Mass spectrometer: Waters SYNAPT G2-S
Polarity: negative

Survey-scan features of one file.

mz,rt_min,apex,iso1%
168.078,0.70,1.2e3,-
392.778,0.70,7.9e2,-
145.062,0.77,1.3e3,-
146.046,0.77,8.9e2,-
456.807,0.85,1.2e3,-
353.070,0.91,1.7e3,-
426.044,0.99,9.2e2,-
473.915,0.99,9.0e2,-
270.828,0.99,8.4e2,-
492.959,0.99,8.3e2,-
152.895,0.99,7.3e2,-
168.891,0.99,6.4e2,-
212.002,0.99,3.5e2,-
567.054,1.05,1.3e3,-
199.941,1.05,1.2e3,-
417.946,1.05,9.4e2,-
130.051,1.05,6.7e2,-
365.009,1.10,1.7e3,-
461.993,1.10,1.6e3,-
270.949,1.10,7.1e2,-
206.997,1.10,6.2e2,-
425.004,1.10,5.9e2,-
206.960,1.10,4.5e2,-
180.913,1.10,4.4e2,-
141.019,1.18,1.6e3,-
314.939,1.18,1.6e3,-
110.025,1.18,1.5e3,-
194.960,1.18,1.0e3,-
412.971,1.18,8.7e2,-
151.001,1.18,7.0e2,-
174.077,1.24,1.4e3,-
440.089,1.24,1.1e3,-
199.021,1.24,8.0e2,-
452.024,1.24,4.3e2,-
127.051,1.32,1.0e3,-
168.030,1.32,9.4e2,-
159.030,1.32,9.1e2,-
170.045,1.32,7.1e2,-
218.013,1.32,6.3e2,-
145.930,1.32,4.7e2,-
148.040,1.38,1.5e3,-
183.027,1.38,1.2e3,-
172.061,1.38,1.1e3,-
230.067,1.38,1.0e3,-
538.078,1.38,7.3e2,-
103.003,1.38,4.0e2,-
123.008,1.46,9.9e2,-
171.027,1.46,7.2e2,-
241.071,1.46,3.0e2,-
212.054,1.52,1.4e3,-
338.051,1.52,7.6e2,-
311.037,1.58,9.9e2,-
145.051,1.58,9.1e2,-
323.097,1.58,8.0e2,-
174.956,1.58,7.3e2,-
387.053,1.58,5.1e2,-
433.107,1.71,1.6e3,-
202.072,1.79,1.4e3,-
445.134,1.93,1.4e3,-
342.130,1.99,1.4e3,-
249.007,1.99,1.4e3,-
199.061,2.05,1.3e3,-
417.139,2.05,1.3e3,-
145.050,2.13,1.8e3,-
628.123,2.13,1.3e3,-
331.066,2.13,1.0e3,-
447.185,2.19,1.5e3,-
437.107,2.19,1.4e3,-
315.017,2.19,1.3e3,-
389.143,2.19,1.1e3,-
433.171,2.19,1.0e3,-
257.103,2.19,9.9e2,-
445.170,2.19,8.8e2,-
481.133,2.19,7.6e2,-
290.106,2.28,1.8e3,-
391.160,2.28,1.6e3,-
261.133,2.28,1.2e3,-
467.117,2.28,1.0e3,-
479.119,2.28,8.9e2,-
332.116,2.34,1.4e3,-
355.048,2.34,1.0e3,-
251.056,2.42,1.4e3,-
299.023,2.42,1.2e3,-
209.082,2.42,1.2e3,-
292.122,2.42,9.4e2,-
459.186,2.42,7.3e2,-
246.037,2.48,1.8e3,-
429.175,2.48,1.5e3,-
348.111,2.48,1.3e3,-
153.092,2.48,1.2e3,-
273.042,2.48,7.0e2,-
318.101,2.54,1.8e3,-
191.056,2.54,1.3e3,-
373.149,2.54,9.8e2,-
471.184,2.54,9.8e2,-
449.108,2.62,1.3e3,-
463.218,2.62,9.6e2,-
227.129,2.68,1.5e3,-
440.130,2.68,1.4e3,-
225.076,2.68,1.1e3,-
375.166,2.68,1.1e3,-
329.033,2.82,1.5e3,-
306.139,2.95,1.6e3,-
334.132,2.95,1.3e3,-
569.130,3.01,1.5e3,-
461.201,3.01,1.1e3,-
381.082,3.01,8.5e2,-
287.150,3.09,1.5e3,-
427.159,3.09,9.4e2,-
467.151,3.09,9.4e2,-
229.108,3.09,7.1e2,-
473.201,3.09,6.4e2,-
329.123,3.15,1.8e3,-
449.107,3.15,1.5e3,-
419.094,3.15,1.5e3,-
181.087,3.15,1.0e3,-
461.156,3.15,9.5e2,-
280.118,3.15,9.4e2,-
185.118,3.15,8.8e2,-
433.170,3.15,5.7e2,-
315.054,3.15,5.3e2,-
235.061,3.15,4.4e2,-
497.199,3.23,1.4e3,-
193.086,3.23,1.2e3,-
443.153,3.23,1.1e3,-
301.037,3.23,9.4e2,-
134.061,3.23,8.0e2,-
425.106,3.23,7.7e2,-
246.038,3.23,6.2e2,-
355.103,3.23,6.2e2,-
445.171,3.29,1.6e3,-
271.028,3.29,7.4e2,-
256.118,3.29,5.2e2,-
463.159,3.29,4.3e2,-
325.036,3.37,1.7e3,-
223.096,3.37,1.2e3,-
255.124,3.37,1.1e3,-
409.112,3.37,1.1e3,-
215.129,3.37,9.7e2,-
333.191,3.37,7.9e2,-
455.153,3.37,5.8e2,-
251.091,3.43,9.7e2,-
496.188,3.43,4.7e2,-
405.211,3.43,3.8e2,-
447.185,3.49,1.7e3,-
451.123,3.49,1.1e3,-
431.152,3.49,1.0e3,-
330.137,3.49,9.8e2,-
441.137,3.49,8.8e2,-
313.165,3.49,7.9e2,-
151.077,3.49,7.9e2,-
423.128,3.49,7.1e2,-
419.155,3.49,6.7e2,-
320.152,3.49,5.4e2,-
287.186,3.49,3.5e2,-
186.930,3.49,3.3e2,-
339.141,3.49,3.0e2,-
411.200,3.57,1.5e3,-
191.071,3.57,1.5e3,-
258.134,3.57,1.4e3,-
271.155,3.57,1.1e3,-
269.139,3.57,9.7e2,-
179.071,3.57,9.1e2,-
493.169,3.57,8.9e2,-
366.064,3.57,5.2e2,-
387.129,3.57,3.3e2,-
631.193,3.57,3.3e2,-
245.139,3.63,1.6e3,-
217.049,3.63,1.0e3,-
287.023,3.63,7.3e2,-
318.137,3.63,5.9e2,-
275.050,3.71,1.3e3,-
259.155,3.71,9.2e2,-
127.051,3.71,7.2e2,-
333.155,3.71,7.1e2,-
285.170,3.71,6.4e2,-
331.119,3.71,5.6e2,-
499.179,3.71,4.5e2,-
356.114,3.71,3.7e2,-
207.931,3.71,3.2e2,-
384.134,3.76,1.6e3,-
203.070,3.76,1.2e3,-
171.102,3.76,8.9e2,-
235.098,3.76,6.7e2,-
267.158,3.76,5.2e2,-
463.215,3.76,4.9e2,-
224.061,3.76,4.7e2,-
423.165,3.76,3.0e2,-
335.135,3.84,1.1e3,-
239.129,3.84,9.8e2,-
355.103,3.84,9.7e2,-
291.087,3.84,9.6e2,-
369.119,3.84,9.4e2,-
515.207,3.84,8.8e2,-
491.195,3.84,4.4e2,-
157.013,3.84,3.7e2,-
283.118,3.90,1.6e3,-
549.117,3.90,1.4e3,-
465.136,3.90,1.4e3,-
229.144,3.90,1.2e3,-
513.192,3.90,1.1e3,-
297.098,3.90,8.4e2,-
467.115,3.90,6.8e2,-
414.122,3.90,6.4e2,-
543.102,3.90,4.7e2,-
305.103,3.90,4.5e2,-
297.132,3.90,4.4e2,-
495.110,3.96,1.7e3,-
267.121,3.96,1.6e3,-
281.102,3.96,1.1e3,-
407.135,3.96,5.5e2,-
293.102,3.96,4.9e2,-
389.180,4.04,1.4e3,-
201.022,4.04,1.2e3,-
217.144,4.04,7.7e2,-
419.095,4.04,4.1e2,-
494.169,4.04,3.7e2,-
316.121,4.10,7.4e2,-
457.166,4.10,3.8e2,-
339.866,4.10,2.8e2,-
287.149,4.18,1.3e3,-
353.087,4.18,1.1e3,-
457.208,4.18,8.7e2,-
443.175,4.18,6.2e2,-
308.152,4.18,4.0e2,-
469.168,4.24,1.5e3,-
271.027,4.24,1.0e3,-
217.087,4.24,3.5e2,-
279.122,4.24,3.5e2,-
539.247,4.31,1.1e3,-
309.132,4.31,1.1e3,-
167.071,4.31,1.0e3,-
334.168,4.31,7.8e2,-
471.223,4.31,7.7e2,-
415.195,4.31,5.5e2,-
303.180,4.31,3.7e2,-
179.071,4.37,1.6e3,-
471.184,4.37,1.2e3,-
519.146,4.37,1.1e3,-
421.109,4.37,1.1e3,-
316.947,4.37,6.3e2,-
412.204,4.37,5.7e2,-
479.187,4.37,5.6e2,-
235.061,4.37,5.2e2,-
180.973,4.37,5.0e2,-
349.150,4.37,3.6e2,-
277.164,4.43,7.1e2,-
405.122,4.51,1.7e3,-
489.137,4.51,1.6e3,-
225.112,4.51,1.2e3,-
349.186,4.51,4.5e2,-
285.134,4.57,1.8e3,-
495.145,4.65,1.6e3,-
443.131,4.65,1.3e3,-
273.076,4.65,9.7e2,-
359.079,4.65,7.7e2,-
512.058,4.65,6.3e2,-
283.154,4.65,4.0e2,-
194.046,4.71,1.6e3,-
114.934,4.71,3.2e2,-
269.176,4.71,2.8e2,-
339.867,4.79,3.2e2,-
201.113,4.84,1.7e3,-
367.136,4.84,1.4e3,-
475.112,4.90,1.8e3,-
457.167,4.90,9.5e2,-
633.077,4.90,5.7e2,-
521.200,4.90,4.7e2,-
387.201,4.98,1.8e3,-
430.219,4.98,1.2e3,-
183.102,4.98,1.2e3,-
291.124,4.98,1.1e3,-
251.090,4.98,2.3e2,-
382.133,5.04,1.1e3,-
195.913,5.04,9.7e2,-
306.137,5.04,9.0e2,-
262.111,5.04,7.3e2,-
289.885,5.04,6.9e2,-
378.918,5.04,5.0e2,-
304.914,5.04,4.3e2,-
371.156,5.04,3.2e2,-
447.185,5.12,1.6e3,-
411.127,5.12,1.5e3,-
389.145,5.12,1.4e3,-
253.107,5.12,4.5e2,-
452.922,5.12,3.8e2,-
186.929,5.12,3.1e2,-
317.879,5.12,2.7e2,-
206.973,5.12,2.5e2,-
211.134,5.12,2.1e2,-
111.009,5.12,2.0e2,-
163.941,5.12,1.9e2,-
361.150,5.18,1.7e3,-
333.093,5.18,1.5e3,-
318.135,5.18,1.2e3,-
101.941,5.18,1.0e3,-
321.182,5.18,8.8e2,-
501.194,5.18,6.2e2,-
434.211,5.18,6.1e2,-
521.164,5.18,4.2e2,-
146.938,5.18,3.7e2,-
143.936,5.18,2.4e2,-
150.916,5.18,2.4e2,-
157.014,5.18,2.2e2,-
567.072,5.26,1.5e3,-
239.093,5.26,1.4e3,-
403.161,5.26,1.3e3,-
421.112,5.26,1.1e3,-
301.071,5.26,8.9e2,-
243.879,5.26,5.7e2,-
387.237,5.26,5.5e2,-
576.021,5.26,4.2e2,-
421.205,5.26,3.0e2,-
473.105,5.26,2.6e2,-
297.900,5.26,2.3e2,-
247.096,5.26,2.2e2,-
146.961,5.31,7.6e2,-
166.088,5.31,4.6e2,-
397.860,5.31,4.3e2,-
407.135,5.31,4.1e2,-
479.193,5.31,4.0e2,-
525.139,5.31,3.2e2,-
167.918,5.31,2.9e2,-
465.846,5.31,2.2e2,-
130.966,5.37,1.7e3,-
397.113,5.37,1.3e3,-
471.224,5.37,1.0e3,-
316.947,5.37,8.1e2,-
151.923,5.37,7.2e2,-
384.935,5.37,4.7e2,-
248.960,5.45,1.5e3,-
342.101,5.45,1.5e3,-
507.149,5.45,1.0e3,-
180.973,5.45,9.6e2,-
242.943,5.45,7.5e2,-
207.931,5.45,3.9e2,-
310.931,5.45,3.8e2,-
289.165,5.45,3.2e2,-
114.934,5.45,3.1e2,-
164.926,5.45,2.7e2,-
235.926,5.51,1.6e3,-
483.126,5.51,1.6e3,-
149.061,5.51,9.7e2,-
320.153,5.51,8.7e2,-
205.087,5.51,7.5e2,-
385.114,5.51,4.0e2,-
274.885,5.51,2.7e2,-
427.121,5.51,2.0e2,-
217.018,5.59,1.2e3,-
219.065,5.59,1.1e3,-
289.066,5.59,1.1e3,-
194.905,5.59,3.7e2,-
285.136,5.59,2.6e2,-
261.076,5.65,7.6e2,-
437.143,5.73,1.8e3,-
375.164,5.73,1.5e3,-
425.109,5.73,5.8e2,-
465.138,5.73,5.5e2,-
423.127,5.78,9.6e2,-
284.150,5.84,5.8e2,-
451.163,5.84,4.6e2,-
391.159,5.92,1.3e3,-
295.155,5.92,1.2e3,-
520.181,5.92,9.7e2,-
313.128,5.92,5.3e2,-
457.167,5.98,1.7e3,-
162.023,5.98,1.4e3,-
563.245,5.98,1.2e3,-
245.139,5.98,1.0e3,-
228.009,5.98,6.9e2,-
519.145,5.98,5.3e2,-
381.136,6.06,1.6e3,-
429.136,6.06,1.6e3,-
641.187,6.06,1.5e3,-
344.152,6.06,9.2e2,-
733.244,6.06,8.0e2,-
491.209,6.06,7.5e2,-
494.202,6.06,6.0e2,-
315.180,6.12,1.5e3,-
348.148,6.12,1.4e3,-
199.134,6.12,1.1e3,-
360.148,6.12,7.2e2,-
479.151,6.12,6.2e2,-
445.167,6.12,5.0e2,-
465.174,6.20,1.4e3,-
525.192,6.20,9.6e2,-
463.217,6.20,8.5e2,-
358.168,6.20,7.3e2,-
334.169,6.20,6.1e2,-
503.248,6.26,1.8e3,-
179.107,6.26,1.7e3,-
359.133,6.26,1.4e3,-
245.080,6.26,1.2e3,-
289.106,6.26,1.2e3,-
320.150,6.26,1.2e3,-
336.184,6.26,1.1e3,-
522.236,6.26,9.6e2,-
497.158,6.26,8.5e2,-
524.215,6.26,7.5e2,-
327.180,6.26,7.0e2,-
